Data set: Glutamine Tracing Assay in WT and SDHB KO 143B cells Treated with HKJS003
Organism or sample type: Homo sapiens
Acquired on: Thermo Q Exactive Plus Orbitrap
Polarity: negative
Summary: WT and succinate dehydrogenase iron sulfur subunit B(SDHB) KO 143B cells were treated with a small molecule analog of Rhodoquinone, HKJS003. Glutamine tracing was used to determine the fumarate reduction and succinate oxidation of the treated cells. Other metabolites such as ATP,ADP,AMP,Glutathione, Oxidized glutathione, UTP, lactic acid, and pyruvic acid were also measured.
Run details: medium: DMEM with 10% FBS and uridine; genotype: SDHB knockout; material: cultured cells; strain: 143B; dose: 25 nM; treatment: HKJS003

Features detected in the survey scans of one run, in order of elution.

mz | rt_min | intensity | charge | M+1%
129.892 | 7.54 | 2.6e5 | - | -
267.035 | 7.54 | 1.3e5 | - | -
206.072 | 7.54 | 1.2e5 | - | -
275.935 | 7.54 | 1.1e5 | - | -
169.833 | 7.54 | 1.1e5 | - | -
110.898 | 7.54 | 1.1e5 | - | -
144.869 | 7.54 | 9.4e4 | - | -
277.932 | 7.54 | 7.8e4 | - | -
288.120 | 7.54 | 5.9e4 | - | -
278.938 | 7.54 | 5.2e4 | - | -
249.024 | 7.54 | 4.7e4 | - | -
346.891 | 7.55 | 2.3e5 | 1 | 20
311.912 | 7.55 | 2.2e5 | - | -
257.925 | 7.55 | 1.8e5 | - | -
302.928 | 7.55 | 6.0e4 | - | -
370.012 | 7.55 | 5.9e4 | - | -
363.023 | 7.57 | 3.8e5 | 1 | 19
254.939 | 7.57 | 1.6e5 | - | -
251.945 | 7.57 | 9.8e4 | - | -
253.942 | 7.57 | 7.6e4 | - | -
380.906 | 7.57 | 6.3e4 | 1 | 24
356.916 | 7.57 | 5.7e4 | - | -
278.929 | 7.57 | 4.9e4 | - | -
293.891 | 7.57 | 4.9e4 | - | -
248.054 | 7.57 | 2.0e5 | - | -
234.931 | 7.57 | 1.5e5 | - | -
292.892 | 7.57 | 1.5e5 | - | -
371.137 | 7.57 | 5.9e4 | - | -
197.957 | 7.59 | 2.9e5 | - | -
199.953 | 7.59 | 1.3e5 | - | -
320.092 | 7.59 | 9.8e4 | - | -
219.052 | 7.59 | 9.5e4 | - | -
180.859 | 7.59 | 7.5e4 | - | -
442.867 | 7.59 | 5.5e4 | 1 | 24
117.074 | 7.59 | 5.3e4 | - | -
280.132 | 7.59 | 5.0e4 | - | -
247.061 | 7.59 | 5.0e4 | - | -
252.942 | 7.61 | 3.5e5 | - | -
196.064 | 7.61 | 1.4e5 | - | -
288.877 | 7.61 | 9.9e4 | - | -
